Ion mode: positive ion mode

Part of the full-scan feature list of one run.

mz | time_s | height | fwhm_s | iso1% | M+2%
579.574 | 1064 | 3.8e1 | 5 | - | -
672.640 | 1064 | 3.1e1 | 5 | - | -
514.529 | 1064 | 1.8e1 | 6 | - | -
703.667 | 1064 | 1.5e1 | 5 | - | -
618.593 | 1064 | 6.8e1 | 30 | 46 | -
648.638 | 1064 | 6.5e1 | 6 | - | -
590.564 | 1064 | 6.2e1 | 7 | - | -
660.631 | 1064 | 5.1e1 | 6 | - | -
616.577 | 1064 | 4.6e1 | 7 | - | -
546.495 | 1064 | 3.7e1 | 21 | - | -
625.635 | 1064 | 2.9e1 | 5 | - | -
518.460 | 1064 | 2.5e1 | 4 | - | -
708.732 | 1064 | 2.1e1 | 3 | - | -
744.722 | 1064 | 1.9e1 | 5 | - | -
447.340 | 1064 | 1.7e1 | 4 | - | -
136.018 | 1064 | 1.5e1 | 6 | - | -
512.508 | 1065 | 4.2e1 | 6 | - | -
742.705 | 1065 | 1.7e1 | 4 | - | -
441.326 | 1065 | 1.5e1 | 4 | - | -
596.605 | 1066 | 5.7e1 | 12 | - | -
540.538 | 1066 | 5.4e1 | 9 | - | -
624.640 | 1066 | 5.2e1 | 9 | - | -
536.514 | 1066 | 5.1e1 | 17 | - | -
664.654 | 1066 | 4.3e1 | 5 | - | -
645.599 | 1066 | 3.5e1 | 4 | - | -
496.479 | 1066 | 2.8e1 | 3 | - | -
563.522 | 1066 | 2.8e1 | 4 | - | -
479.423 | 1066 | 1.7e1 | 5 | - | -
608.607 | 1066 | 8.1e1 | 14 | 50 | -
610.622 | 1066 | 5.6e1 | 4 | - | -
636.637 | 1066 | 5.3e1 | 3 | - | -
630.589 | 1066 | 5.0e1 | 6 | - | -
568.572 | 1066 | 4.9e1 | 4 | - | -
658.612 | 1066 | 4.5e1 | 4 | - | -
522.487 | 1066 | 4.4e1 | 7 | - | -
678.682 | 1066 | 4.2e1 | 7 | - | -
666.691 | 1066 | 3.7e1 | 2 | - | -
385.293 | 1066 | 3.6e1 | 4 | - | -
567.565 | 1066 | 3.5e1 | 8 | - | -
635.617 | 1066 | 2.9e1 | 4 | - | -
680.677 | 1066 | 2.6e1 | 3 | - | -
503.432 | 1066 | 2.3e1 | 3 | - | -
590.556 | 1067 | 6.5e1 | 6 | 47 | -
606.586 | 1067 | 6.4e1 | 4 | - | -
538.535 | 1067 | 5.2e1 | 6 | - | -
445.309 | 1067 | 4.1e1 | 4 | - | -
560.507 | 1067 | 3.4e1 | 5 | - | -
539.526 | 1067 | 2.8e1 | 5 | - | -
415.309 | 1067 | 1.8e1 | 5 | - | -
562.533 | 1067 | 5.1e1 | 7 | - | -
357.263 | 1067 | 3.6e1 | 4 | - | -
647.628 | 1067 | 2.9e1 | 6 | - | -
535.489 | 1067 | 2.5e1 | 4 | - | -
556.576 | 1067 | 1.8e1 | 2 | - | -
662.660 | 1068 | 4.6e1 | 5 | - | -
619.424 | 1068 | 1.6e1 | 3 | - | -
635.632 | 1068 | 3.7e1 | 8 | - | -
482.821 | 1069 | 4.9e1 | 3 | - | -
190.981 | 1069 | 8.3e1 | 3 | - | -
117.960 | 1069 | 6.8e1 | 2 | - | -
375.796 | 1069 | 6.0e1 | 4 | - | -
178.991 | 1069 | 3.9e1 | 4 | - | -
363.796 | 1069 | 3.7e1 | 3 | - | -
637.656 | 1069 | 3.3e1 | 4 | - | -
284.908 | 1070 | 6.7e1 | 2 | - | -
462.818 | 1070 | 6.4e1 | 4 | - | -
215.891 | 1070 | 2.6e1 | 5 | - | -
538.192 | 1070 | 4.4e1 | 3 | - | -
370.828 | 1070 | 3.8e1 | 4 | - | -
520.723 | 1070 | 3.1e1 | 5 | - | -
516.736 | 1070 | 3.0e1 | 4 | - | -
354.821 | 1070 | 2.5e1 | 3 | - | -
358.811 | 1071 | 5.1e1 | 5 | - | -
169.975 | 1071 | 6.6e1 | 4 | - | -
142.965 | 1071 | 6.4e1 | 4 | - | -
163.994 | 1072 | 3.0e1 | 8 | - | -
199.985 | 1072 | 2.6e1 | 3 | - | -
108.962 | 1072 | 2.5e1 | 5 | - | -
254.916 | 1072 | 6.0e1 | 6 | - | -
328.892 | 1072 | 4.5e1 | 3 | - | -
239.888 | 1073 | 7.0e1 | 7 | - | -
148.953 | 1073 | 1.5e1 | 6 | - | -
254.912 | 1073 | 6.5e1 | 4 | - | -
133.925 | 1073 | 5.3e1 | 3 | - | -
253.902 | 1073 | 4.7e1 | 5 | - | -
313.815 | 1073 | 4.5e1 | 3 | - | -
126.961 | 1073 | 3.3e1 | 5 | - | -
426.767 | 1073 | 1.9e1 | 3 | - | -
174.956 | 1074 | 6.7e1 | 3 | - | -
293.850 | 1074 | 4.5e1 | 4 | - | -
102.090 | 1074 | 1.5e1 | 8 | - | -
294.860 | 1074 | 3.5e1 | 4 | - | -
171.993 | 1075 | 6.8e1 | 13 | - | -
156.966 | 1075 | 3.6e1 | 2 | - | -
137.987 | 1075 | 3.2e1 | 7 | - | -
275.890 | 1075 | 6.9e1 | 5 | - | -
102.508 | 1075 | 1.5e1 | 3 | - | -
112.958 | 1076 | 5.2e1 | 5 | - | -
145.930 | 1076 | 3.8e1 | 5 | - | -
156.000 | 1076 | 2.7e1 | 4 | - | -
138.991 | 1076 | 3.9e1 | 8 | - | -
153.989 | 1076 | 2.5e1 | 7 | - | -
453.786 | 1077 | 6.7e1 | 11 | - | -
139.961 | 1077 | 5.6e1 | 6 | - | -
260.875 | 1077 | 3.8e1 | 4 | - | -
140.995 | 1077 | 2.8e1 | 5 | - | -
125.471 | 1077 | 1.5e1 | 6 | - | -
299.904 | 1077 | 4.2e1 | 7 | - | -
163.990 | 1077 | 2.1e1 | 3 | - | -
109.020 | 1077 | 2.0e1 | 10 | - | -
136.464 | 1077 | 1.7e1 | 5 | - | -
148.467 | 1077 | 1.7e1 | 3 | - | -
513.813 | 1077 | 1.5e1 | 5 | - | -
112.961 | 1078 | 5.4e1 | 10 | - | -
110.519 | 1078 | 4.1e1 | 11 | - | -
262.862 | 1078 | 3.7e1 | 6 | - | -
136.456 | 1078 | 1.8e1 | 7 | - | -
156.971 | 1078 | 4.4e1 | 6 | - | -
144.981 | 1078 | 4.0e1 | 7 | - | -
257.893 | 1078 | 1.6e1 | 4 | - | -
112.020 | 1079 | 4.2e1 | 4 | - | -
146.976 | 1079 | 2.8e1 | 9 | - | -
244.872 | 1079 | 1.9e1 | 3 | - | -
147.968 | 1079 | 7.2e1 | 12 | - | -
263.867 | 1079 | 4.2e1 | 5 | - | -
131.970 | 1079 | 3.2e1 | 9 | - | -
109.023 | 1079 | 2.3e1 | 14 | - | -
180.990 | 1079 | 1.9e1 | 7 | - | -
125.967 | 1080 | 2.1e1 | 4 | - | -
127.457 | 1080 | 1.5e1 | 5 | - | -
217.856 | 1080 | 1.5e1 | 4 | - | -
183.987 | 1080 | 3.5e1 | 10 | - | -
140.989 | 1080 | 2.0e1 | 4 | - | -
159.966 | 1081 | 7.7e1 | 13 | - | -
276.895 | 1081 | 3.9e1 | 7 | - | -
100.511 | 1081 | 2.5e1 | 6 | - | -
114.967 | 1081 | 8.2e1 | 22 | - | -
597.645 | 1082 | 2.4e1 | 6 | - | -
259.885 | 1082 | 5.5e1 | 4 | - | -
144.985 | 1082 | 2.8e1 | 6 | - | -
270.890 | 1082 | 2.8e1 | 5 | - | -
525.714 | 1082 | 2.7e1 | 10 | - | -
127.453 | 1082 | 1.6e1 | 7 | - | -
100.508 | 1083 | 2.3e1 | 11 | - | -
206.427 | 1083 | 1.7e1 | 4 | - | -
241.884 | 1083 | 5.4e1 | 6 | - | -
263.868 | 1083 | 4.7e1 | 25 | - | -
260.871 | 1083 | 4.4e1 | 5 | - | -
480.715 | 1083 | 3.2e1 | 7 | - | -
184.977 | 1083 | 3.1e1 | 3 | - | -
270.885 | 1084 | 2.2e1 | 5 | - | -
242.891 | 1084 | 1.8e1 | 4 | - | -
275.887 | 1084 | 5.4e1 | 6 | - | -
156.968 | 1085 | 2.9e1 | 9 | - | -
169.981 | 1085 | 3.7e1 | 3 | - | -
140.956 | 1085 | 3.3e1 | 6 | - | -
305.894 | 1085 | 2.2e1 | 9 | - | -
112.019 | 1085 | 2.1e1 | 4 | - | -
136.460 | 1086 | 1.6e1 | 3 | - | -
303.882 | 1086 | 4.3e1 | 6 | - | -
145.931 | 1086 | 4.1e1 | 19 | - | -
318.790 | 1086 | 2.8e1 | 6 | - | -
184.978 | 1086 | 2.6e1 | 6 | - | -
247.864 | 1088 | 1.7e1 | 5 | - | -
218.867 | 1088 | 1.7e1 | 2 | - | -
131.974 | 1088 | 2.7e1 | 9 | - | -
244.869 | 1089 | 3.1e1 | 10 | - | -
147.970 | 1089 | 2.6e1 | 2 | - | -
303.889 | 1090 | 5.0e1 | 6 | - | -
143.961 | 1090 | 4.1e1 | 9 | - | -
201.008 | 1090 | 3.0e1 | 7 | - | -
453.781 | 1091 | 3.5e1 | 6 | - | -
143.958 | 1092 | 4.7e1 | 6 | - | -
140.956 | 1092 | 2.0e1 | 4 | - | -
241.889 | 1093 | 3.1e1 | 7 | 26 | -
318.787 | 1094 | 2.4e1 | 7 | - | -
169.975 | 1094 | 1.8e1 | 5 | - | -
147.966 | 1094 | 1.9e1 | 5 | - | -
248.872 | 1095 | 1.9e1 | 6 | - | -
186.954 | 1096 | 6.0e1 | 11 | - | -
259.884 | 1096 | 3.3e1 | 8 | - | -
184.987 | 1096 | 1.8e1 | 3 | - | -
244.874 | 1097 | 2.2e1 | 7 | - | -
256.885 | 1097 | 1.8e1 | 3 | - | -
304.896 | 1097 | 1.5e1 | 4 | - | -
276.899 | 1098 | 3.0e1 | 6 | - | -
156.967 | 1098 | 1.5e1 | 7 | - | -
143.959 | 1100 | 4.3e1 | 4 | - | -
263.872 | 1100 | 3.9e1 | 4 | - | -
241.881 | 1100 | 2.2e1 | 7 | - | -
235.872 | 1100 | 2.1e1 | 17 | - | -
275.885 | 1101 | 1.7e1 | 3 | - | -
114.967 | 1101 | 4.7e1 | 10 | - | -
115.969 | 1101 | 2.7e1 | 6 | - | -
186.959 | 1104 | 5.1e1 | 9 | - | -
262.861 | 1104 | 1.8e1 | 4 | - | -
258.886 | 1105 | 7.2e1 | 8 | - | -
185.984 | 1105 | 2.0e1 | 6 | - | -
100.933 | 1105 | 1.7e1 | 10 | - | -
146.943 | 1105 | 1.6e1 | 2 | - | -
